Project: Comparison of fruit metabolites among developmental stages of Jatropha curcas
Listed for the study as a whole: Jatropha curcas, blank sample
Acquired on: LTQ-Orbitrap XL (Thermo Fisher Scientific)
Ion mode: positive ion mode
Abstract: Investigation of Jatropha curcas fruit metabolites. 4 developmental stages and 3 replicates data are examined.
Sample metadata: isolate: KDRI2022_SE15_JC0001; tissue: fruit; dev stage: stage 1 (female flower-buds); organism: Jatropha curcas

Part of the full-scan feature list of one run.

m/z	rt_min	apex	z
455.217	47.75	7.7e4	-
261.221	47.75	6.5e4	1
1057.806	47.81	2.0e5	1
1070.846	47.81	1.8e5	-
415.224	47.81	1.3e5	-
782.569	47.81	1.1e5	-
1018.824	47.81	9.5e4	-
745.520	47.81	9.2e4	1
450.262	47.84	1.3e5	-
1026.530	47.84	6.5e4	2
1101.896	47.84	6.3e4	-
1069.842	47.90	5.0e5	-
1023.779	47.90	7.1e4	1
625.276	47.93	1.1e5	-
1124.902	47.93	6.1e4	-
423.362	47.99	1.0e5	1
441.373	47.99	5.9e4	1
235.175	48.05	7.4e4	-
813.620	48.05	6.8e4	-
1019.827	48.05	6.4e4	-
235.186	48.05	6.2e4	1
788.607	48.08	2.7e5	1
480.514	48.08	1.1e5	1
226.159	48.14	6.8e4	-
235.186	48.23	6.6e4	-
353.269	48.32	6.2e4	1
415.198	48.47	6.6e4	-
413.266	48.68	1.0e5	-
543.404	48.77	1.5e5	1
371.316	48.89	5.8e4	1
327.271	49.01	1.9e5	-
307.227	49.08	6.2e4	-
235.176	49.13	7.8e4	-
639.556	49.19	5.8e4	-
666.604	49.35	5.5e5	-
626.580	49.35	1.2e5	-
1002.801	49.51	1.0e5	-
702.214	49.54	1.4e5	1
235.185	49.54	7.5e4	-
235.174	49.54	6.9e4	-
625.577	49.60	2.9e5	-
340.285	49.66	6.1e4	-
324.290	49.70	1.4e5	1
457.368	49.76	2.2e5	1
439.357	49.76	1.7e5	1
975.782	49.76	8.8e4	-
667.607	49.79	2.5e5	1
1251.151	49.79	1.8e5	-
687.642	49.79	8.2e4	-
645.594	49.89	7.7e4	-
1048.905	50.02	9.6e4	-
938.563	50.02	6.9e4	1
228.232	50.08	7.2e4	1
1370.092	50.11	1.3e5	1
1001.797	50.14	1.5e5	-
102.091	50.17	5.0e5	-
961.844	50.23	5.6e5	1
337.274	50.23	5.5e5	1
355.284	50.23	4.0e5	1
723.577	50.23	6.2e4	1
102.091	50.26	4.5e5	-
1274.129	50.26	8.6e4	1
235.185	50.26	7.1e4	1
235.175	50.26	6.4e4	-
522.379	50.26	5.8e4	-
1027.813	50.29	6.6e4	-
1252.153	50.43	8.3e4	-
235.186	50.43	5.8e4	-
1101.696	50.46	3.9e5	-
937.863	50.46	3.5e5	1
1103.703	50.46	8.5e4	-
1065.637	50.49	7.1e4	1
235.185	50.60	5.9e4	-
102.091	50.62	3.7e5	-
340.349	50.65	1.5e5	1
1290.175	50.65	7.0e4	-
102.091	50.79	3.7e5	-
962.912	50.79	2.2e5	1
668.637	50.79	1.0e5	-
235.175	50.87	6.4e4	-
1047.903	51.15	1.0e5	-
1288.067	51.15	7.7e4	-
235.175	51.24	6.7e4	-
653.572	51.30	1.8e5	-
428.338	51.30	6.5e4	-
667.623	51.35	1.2e5	-
235.174	51.35	6.6e4	-
310.311	51.50	4.5e5	1
622.595	51.53	3.0e5	1
373.325	51.53	1.2e5	-
607.265	51.53	8.1e4	-
1102.700	51.59	2.5e5	-
461.330	51.59	1.9e5	-
1314.083	51.62	1.4e5	1
577.519	51.62	9.7e4	-
1360.188	51.62	7.3e4	1
1340.099	51.62	7.2e4	1
1289.070	51.62	6.8e4	-
447.369	51.62	6.2e4	1
773.615	51.68	7.4e4	1
